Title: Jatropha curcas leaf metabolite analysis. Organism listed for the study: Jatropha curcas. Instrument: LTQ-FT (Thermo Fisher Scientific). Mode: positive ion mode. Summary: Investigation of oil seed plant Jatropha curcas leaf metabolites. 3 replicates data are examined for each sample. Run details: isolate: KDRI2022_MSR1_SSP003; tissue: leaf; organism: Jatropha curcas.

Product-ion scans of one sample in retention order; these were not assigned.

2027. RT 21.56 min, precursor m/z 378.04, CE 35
(309.98, 100.00).

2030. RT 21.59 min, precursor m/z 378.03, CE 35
(309.98, 100.00).

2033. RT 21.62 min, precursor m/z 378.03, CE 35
(309.96, 100.00).

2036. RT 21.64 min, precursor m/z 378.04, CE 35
(309.94, 100.00).

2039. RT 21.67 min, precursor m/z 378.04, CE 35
(309.98, 100.00).

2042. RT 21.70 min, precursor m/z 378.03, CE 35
(309.96, 100.00).

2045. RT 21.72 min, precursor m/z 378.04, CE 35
(309.96, 100.00).

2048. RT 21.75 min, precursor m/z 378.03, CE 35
(309.98, 100.00).

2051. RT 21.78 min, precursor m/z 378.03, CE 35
(309.92, 100.00).

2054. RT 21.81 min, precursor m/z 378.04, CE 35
(310.00, 100.00).

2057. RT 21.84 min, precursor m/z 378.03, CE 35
(309.96, 100.00).

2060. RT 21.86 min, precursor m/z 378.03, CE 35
(309.98, 100.00).
